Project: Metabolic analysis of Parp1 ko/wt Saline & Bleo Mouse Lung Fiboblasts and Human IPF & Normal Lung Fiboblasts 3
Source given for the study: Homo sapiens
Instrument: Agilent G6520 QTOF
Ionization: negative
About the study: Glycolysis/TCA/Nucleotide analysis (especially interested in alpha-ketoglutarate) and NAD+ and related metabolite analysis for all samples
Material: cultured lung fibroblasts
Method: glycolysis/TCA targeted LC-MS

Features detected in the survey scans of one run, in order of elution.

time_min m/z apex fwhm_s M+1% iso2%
5.35 538.188 1.1e3 25 - -
5.35 129.091 9.9e2 26 - -
5.35 777.389 9.8e2 8 - -
5.37 416.335 1.2e3 33 - -
5.37 572.479 1.2e3 60 - -
5.37 195.138 9.8e2 29 - -
5.37 679.391 8.5e2 11 - -
5.39 584.245 3.0e3 34 22 -
5.39 341.110 7.9e2 13 - -
5.40 161.045 3.3e3 121 - -
5.40 614.280 3.3e3 41 - -
5.40 775.386 2.5e3 30 34 47
5.40 357.194 2.0e3 18 - -
5.40 518.283 1.7e3 25 - -
5.40 247.039 1.0e3 19 - -
5.40 585.246 7.6e2 19 - -
5.40 225.072 7.4e2 36 - -
5.40 389.179 7.3e2 8 - -
5.42 197.154 2.4e3 34 - -
5.42 634.201 7.8e2 14 - -
5.42 201.158 7.4e2 9 - -
5.44 185.155 2.7e3 6 - -
5.44 117.074 1.8e3 47 - -
5.44 616.280 1.2e3 52 - -
5.44 285.264 1.2e3 9 - -
5.44 435.296 1.0e3 30 - -
5.44 375.218 1.0e3 12 - -
5.44 243.190 9.8e2 12 - -
5.44 267.231 9.8e2 10 - -
5.45 147.084 2.6e3 65 - -
5.45 215.164 2.1e3 42 - -
5.45 181.058 1.2e3 9 - -
5.45 229.178 7.5e2 9 - -
5.47 285.100 2.4e3 103 - -
5.47 296.134 2.4e3 50 - -
5.47 388.168 2.0e3 38 - -
5.47 693.970 1.2e3 43 - -
5.47 171.052 1.0e3 23 - -
5.47 456.325 9.0e2 16 - -
5.47 548.269 8.5e2 26 - -
5.49 586.244 1.4e3 29 - -
5.49 1032.490 1.2e3 31 50 52
5.49 101.024 1.0e3 13 - -
5.49 261.183 8.8e2 10 - -
5.49 235.179 8.6e2 22 - -
5.49 574.480 7.3e2 21 - -
5.50 208.070 9.0e2 6 - -
5.50 687.610 8.9e2 11 - -
5.50 337.235 8.6e2 26 - -
5.50 311.167 8.6e2 15 - -
5.50 117.017 7.9e2 48 - -
5.50 89.025 7.5e2 11 - -
5.52 873.382 1.6e3 43 - -
5.52 201.029 9.3e2 17 - -
5.52 298.999 9.1e2 57 - -
5.52 285.268 8.9e2 5 - -
5.54 185.154 2.9e3 46 - -
5.54 247.042 1.1e3 27 - -
5.54 177.040 9.4e2 15 - -
5.54 225.186 9.0e2 13 - -
5.54 329.157 7.2e2 5 - -
5.55 512.333 1.5e3 45 - -
5.55 197.072 1.0e3 19 - -
5.55 615.281 9.5e2 45 - -
5.55 359.220 8.9e2 11 - -
5.57 381.222 1.2e3 29 - -
5.57 552.328 1.1e3 24 - -
5.57 275.161 1.1e3 13 - -
5.59 230.121 1.4e3 42 - -
5.59 698.621 9.6e2 23 - -
5.59 644.265 9.0e2 32 - -
5.59 375.213 7.7e2 23 - -
5.60 455.175 1.3e3 59 - -
5.60 374.177 1.1e3 35 - -
5.60 201.150 1.0e3 19 - -
5.60 285.264 1.0e3 12 - -
5.60 345.240 8.1e2 11 - -
5.60 309.274 7.6e2 7 - -
5.62 685.605 2.2e3 87 - -
5.62 269.243 1.7e3 22 - -
5.62 805.371 9.2e2 26 - -
5.62 687.606 9.1e2 11 - -
5.62 183.139 7.6e2 37 - -
5.62 874.390 7.5e2 7 - -
5.64 680.243 1.4e3 33 - -
5.64 638.325 7.7e2 38 - -
5.65 269.239 1.1e3 9 - -
5.65 129.091 9.5e2 39 - -
5.65 150.934 7.9e2 51 - -
5.65 307.254 7.6e2 9 - -
5.65 389.174 7.3e2 13 - -
5.67 656.573 1.1e3 60 49 -
5.67 538.187 7.8e2 11 - -
5.69 683.592 1.6e3 99 - -
5.69 113.022 9.9e2 58 - -
5.69 999.021 8.1e2 17 - -
5.69 310.129 7.9e2 16 - -
5.69 680.573 7.9e2 19 - -
5.69 871.533 7.7e2 25 - -
5.70 347.010 1.2e3 12 - -
5.72 198.074 2.2e3 10 - -
5.72 295.073 1.5e3 36 - -
5.72 872.388 1.4e3 44 - -
5.72 1128.486 1.1e3 44 - -
5.74 261.060 2.4e3 6 - -
5.74 686.606 1.9e3 119 - -
5.74 969.382 1.7e3 59 - -
5.74 935.961 1.6e3 3 - -
5.74 305.016 1.3e3 38 - -
5.74 151.050 1.3e3 16 - -
5.74 999.015 9.1e2 80 - -
5.74 357.932 8.1e2 10 - -
5.75 271.227 2.2e3 42 25 -
5.75 379.081 1.3e3 15 - -
5.77 734.322 3.0e3 49 30 -
5.77 453.176 2.9e3 65 - -
5.77 187.129 9.4e2 10 - -
5.79 358.127 1.9e3 59 - -
5.79 603.958 8.3e2 46 - -
5.79 592.249 8.3e2 13 - -
5.79 728.555 8.0e2 13 - -
5.80 277.183 1.9e3 11 - -
5.80 968.386 1.4e3 44 - -
5.80 135.007 8.7e2 22 - -
5.80 235.181 8.3e2 14 - -
5.82 244.084 1.7e3 22 - -
5.82 169.123 1.1e3 42 - -
5.82 766.542 8.4e2 20 - -
5.84 584.243 1.2e3 10 - -
5.84 154.022 1.1e3 23 - -
5.85 243.195 8.1e2 7 - -
5.87 213.148 1.2e3 29 - -
5.87 357.191 7.7e2 13 - -
5.89 115.071 1.5e3 24 - -
5.89 379.085 9.5e2 6 - -
5.89 594.249 9.4e2 35 - -
5.89 125.017 8.7e2 7 - -
5.90 967.381 3.3e3 66 - -
5.92 539.175 1.2e3 13 - -
5.92 321.240 8.4e2 17 - -
5.92 267.233 7.4e2 18 - -
5.94 422.177 1.7e3 38 - -
5.94 319.108 1.0e3 18 - -
5.94 334.210 8.0e2 38 - -
5.94 213.181 7.8e2 19 - -
5.95 509.290 1.0e3 11 - -
5.95 129.093 8.9e2 12 - -
5.95 728.562 7.7e2 9 - -
5.97 317.205 1.7e3 9 - -
5.97 970.378 7.4e2 9 - -
5.97 355.200 7.2e2 6 - -
5.99 333.206 2.5e3 34 - -
5.99 302.101 2.1e3 50 - -
5.99 256.095 1.7e3 80 - -
5.99 344.134 1.6e3 19 - -
5.99 164.187 8.0e2 42 - -
6.00 277.178 1.3e3 15 - -
6.00 138.019 8.9e2 27 - -
6.04 325.177 2.1e3 29 24 -
6.04 809.277 1.1e3 50 - -
6.04 388.184 1.0e3 40 - -
6.04 796.015 9.4e2 9 - -
6.04 176.989 9.1e2 28 - -
6.04 994.025 7.3e2 26 - -
6.05 574.221 1.8e3 69 - -
6.05 240.078 1.2e3 11 - -
6.05 275.158 7.3e2 16 - -
6.07 831.323 7.9e2 62 - -
6.09 555.277 7.7e2 15 - -
6.10 230.123 7.3e2 12 - -
6.12 305.247 1.2e3 19 - -
6.12 364.186 1.1e3 26 - -
6.14 344.137 1.3e3 13 - -
6.14 150.043 1.0e3 9 - -
6.15 247.039 1.6e3 30 - -
6.15 592.254 8.6e2 64 - -
6.15 851.353 8.1e2 33 - -
6.15 235.178 7.9e2 7 - -
6.17 389.190 1.0e3 22 - -
6.17 715.977 8.5e2 8 - -
6.17 244.133 7.6e2 11 - -
6.19 550.177 1.7e3 73 - -
6.20 147.044 2.3e3 34 - -
6.20 968.384 1.4e3 31 - -
6.20 283.086 1.4e3 40 - -
6.20 849.356 9.8e2 85 - -
6.22 204.085 2.8e3 35 18 -
6.24 978.975 2.2e3 47 - -
6.24 153.015 1.3e3 8 - -
6.24 177.042 8.3e2 24 - -
6.25 830.321 2.2e3 61 - -
6.25 121.032 1.4e3 62 - -
6.25 341.110 7.6e2 33 - -
6.27 197.022 1.2e3 94 - -
6.27 223.137 8.4e2 39 - -
6.27 455.180 7.9e2 9 - -
6.29 539.181 1.9e3 41 - -
6.29 149.046 1.2e3 41 - -
6.29 372.168 8.1e2 15 - -
6.30 1063.380 1.4e3 67 - -
6.30 247.038 1.4e3 12 - -
6.30 1065.379 8.5e2 48 - -
6.30 796.264 8.1e2 13 - -
6.32 379.082 2.1e3 56 - -
6.32 128.035 1.8e3 109 - -
6.32 169.120 1.0e3 20 - -
6.32 357.927 8.6e2 20 - -
6.32 241.076 7.5e2 22 - -
6.34 379.244 1.2e3 6 - -
6.34 309.149 1.0e3 21 - -
6.34 422.173 1.0e3 15 - -
6.34 327.225 9.2e2 16 - -
6.34 455.173 8.2e2 17 - -
6.34 221.069 8.1e2 8 - -
6.35 785.981 8.5e2 13 - -
6.35 240.080 7.8e2 12 - -
6.37 187.130 1.5e3 34 - -
6.39 1064.382 7.9e2 46 - -
6.40 717.285 1.0e3 27 - -
6.40 656.573 1.0e3 67 - -
6.40 378.091 8.9e2 67 - -
6.40 293.175 8.5e2 14 - -
6.42 244.084 2.0e3 39 - -
6.44 217.014 2.7e3 13 - -
6.44 461.188 9.6e2 8 - -
6.44 451.092 8.5e2 11 - -
6.44 552.176 7.3e2 61 - -
6.45 247.040 1.9e3 14 - -
6.45 373.168 1.1e3 11 - -
6.45 269.244 9.8e2 7 - -
6.47 808.274 3.0e3 77 - -
6.47 261.059 1.7e3 49 - -
6.47 150.041 1.5e3 38 - -
6.47 575.169 1.5e3 50 - -
6.47 379.249 1.4e3 11 - -
6.49 302.100 2.0e3 37 - -
6.49 428.108 1.6e3 75 - -
6.49 153.009 1.0e3 20 - -
6.50 551.171 3.2e3 85 - -
6.50 295.072 2.2e3 81 - -
6.50 908.052 1.2e3 32 - -
6.50 357.219 8.1e2 17 - -
6.50 197.064 7.7e2 14 - -
6.50 151.047 7.7e2 16 - -
6.52 161.045 1.1e3 25 - -
6.52 693.970 1.0e3 39 - -
6.52 603.958 1.0e3 36 - -
6.52 378.086 9.1e2 11 - -
6.52 406.150 8.6e2 29 - -
6.52 572.475 7.7e2 5 - -
6.52 636.186 7.6e2 32 - -
6.52 698.621 7.6e2 91 - -
6.54 311.168 8.0e2 104 - -
6.57 688.249 2.7e3 71 - -
6.57 244.086 1.4e3 6 - -
6.57 185.148 9.5e2 7 - -
6.59 352.082 1.2e3 88 - -
6.60 208.074 1.1e3 25 - -
6.62 634.188 1.8e3 57 - -
6.62 283.085 1.2e3 19 - -
6.62 183.006 9.6e2 110 - -
6.62 689.255 8.0e2 45 - -
6.62 243.188 7.2e2 19 - -
6.64 173.116 1.0e3 24 - -
6.64 211.061 1.0e3 16 - -
6.64 176.989 1.0e3 25 - -
6.64 177.041 9.3e2 15 - -
6.64 305.247 8.2e2 38 - -
6.65 213.005 1.7e3 18 - -
6.65 213.999 1.0e3 18 - -
6.65 809.283 7.3e2 9 - -
6.67 469.103 8.5e2 19 - -
6.67 334.208 8.4e2 39 - -
6.67 218.139 8.1e2 38 - -
6.69 293.172 7.5e2 14 - -
6.69 214.002 7.3e2 9 - -
6.70 690.248 1.9e3 77 - -
6.70 388.194 9.8e2 10 - -
6.70 945.353 8.6e2 45 - -
6.72 450.205 7.6e2 34 - -
6.74 768.535 7.6e2 7 - -
6.75 198.078 1.3e3 21 - -
6.75 707.310 8.5e2 20 - -
6.75 884.007 7.5e2 154 - -
6.77 217.011 2.5e3 21 - -
6.77 223.135 8.1e2 17 - -
6.79 144.107 1.1e3 8 - -
6.79 1031.015 1.0e3 163 - -
6.79 687.610 7.6e2 53 - -
6.80 158.126 1.3e3 64 - -
6.80 353.226 1.2e3 5 - -
6.80 305.019 9.4e2 15 - -
6.80 213.147 8.4e2 9 - -
6.80 689.257 8.2e2 9 - -
6.80 352.079 7.9e2 24 - -
6.80 572.480 7.5e2 36 - -
6.82 346.146 1.8e3 22 - -
6.82 388.189 9.7e2 7 - -
6.84 150.934 9.6e2 100 - -
6.85 249.029 1.5e3 13 - -
6.85 187.128 1.2e3 9 - -
6.85 550.178 1.2e3 23 - -
6.85 335.219 1.2e3 17 - -
6.85 299.001 1.1e3 42 - -
6.85 486.182 1.0e3 23 - -
6.85 357.220 9.9e2 12 - -
6.85 1007.998 9.7e2 14 - -
6.85 211.068 8.4e2 10 - -
6.87 539.150 1.5e3 12 - -
6.87 198.083 1.2e3 25 - -
6.87 185.152 8.6e2 16 - -
6.89 116.972 1.3e3 20 - -
6.90 481.961 8.0e2 21 - -
6.92 199.170 1.0e3 4 - -
6.92 269.244 8.9e2 17 - -
6.95 88.040 2.3e3 61 - -
6.95 685.605 1.8e3 45 - -
6.95 796.243 1.2e3 27 43 -
6.95 357.217 1.1e3 10 - -
6.95 227.120 8.6e2 7 - -
6.97 171.100 1.1e3 9 - -
6.97 357.931 9.8e2 62 - -
6.97 592.255 9.4e2 43 - -
6.97 1045.998 8.4e2 7 - -
6.97 982.307 8.2e2 11 - -
6.99 479.216 1.5e3 72 34 30
7.00 768.532 8.2e2 31 - -
7.02 187.131 1.3e3 6 - -
7.02 385.178 1.1e3 20 - -
7.02 687.610 7.4e2 15 - -
7.04 249.146 1.9e3 49 - -
7.05 136.891 1.3e3 102 - -
7.05 540.146 7.7e2 15 - -
7.07 227.117 9.3e2 17 - -
7.09 242.219 1.4e3 16 - -
7.09 151.042 1.2e3 25 - -
7.09 173.114 1.2e3 30 - -
7.09 233.118 8.7e2 11 - -
7.09 221.121 8.4e2 12 - -
7.09 292.222 7.5e2 24 - -
7.09 256.096 7.5e2 15 - -
7.09 649.238 7.3e2 26 - -
7.10 728.994 2.2e3 90 - -
7.10 693.972 1.7e3 7 - -
7.10 1046.008 1.1e3 4 - -
7.10 603.957 1.1e3 14 - -
7.10 269.248 1.1e3 19 - -
7.10 999.014 1.0e3 4 - -
7.10 897.015 9.4e2 30 - -
7.10 223.022 9.3e2 36 - -
7.10 113.021 8.9e2 16 - -
7.10 305.014 8.4e2 12 - -
7.10 828.987 8.4e2 36 - -
7.14 780.026 1.1e3 102 - -
7.15 134.894 3.3e3 113 - -
7.15 129.088 9.8e2 6 - -
7.15 375.214 8.4e2 18 - -
7.17 690.254 1.3e3 23 - -
7.17 198.079 1.1e3 28 - -
7.17 374.167 7.4e2 5 - -
7.19 173.110 1.2e3 8 - -
7.20 223.018 8.0e2 21 - -
7.22 708.304 1.7e3 71 - -
7.22 251.160 1.1e3 40 - -
7.22 750.541 7.5e2 49 - -
7.24 296.135 1.0e3 35 - -
7.24 450.092 9.6e2 66 - -
7.24 243.190 7.8e2 10 - -
7.25 999.017 8.0e2 96 - -
7.27 249.033 1.6e3 25 - -
7.29 393.137 2.2e3 37 - -
7.29 133.014 9.4e2 25 - -
7.29 218.139 8.7e2 23 - -
7.30 217.006 2.9e3 28 - -
7.30 451.090 2.4e3 65 - -
7.32 374.169 1.2e3 29 - -
7.34 243.075 3.3e3 10 - -
7.34 130.084 1.8e3 21 - -
7.34 144.107 1.1e3 27 - -
7.35 199.168 1.2e3 28 - -
7.35 347.009 8.4e2 55 - -
7.35 768.529 8.2e2 27 - -
7.35 269.243 7.6e2 12 - -
7.37 151.045 1.2e3 38 - -
7.37 295.073 9.6e2 29 - -
7.37 92.927 7.5e2 42 - -
7.39 796.239 1.2e3 47 33 -
7.40 247.040 3.0e3 71 - -
7.40 187.106 8.3e2 11 - -
7.40 221.120 7.7e2 14 - -
7.42 377.232 2.0e3 48 - -
7.42 208.072 1.3e3 50 - -
7.42 395.241 8.4e2 12 - -
7.42 746.511 7.7e2 25 - -
7.44 393.224 1.4e3 35 - -
7.44 693.970 1.1e3 35 - -
7.44 174.046 1.0e3 42 - -
7.44 706.309 9.7e2 44 - -
7.44 332.118 7.3e2 21 - -
7.45 755.982 1.9e3 79 - -
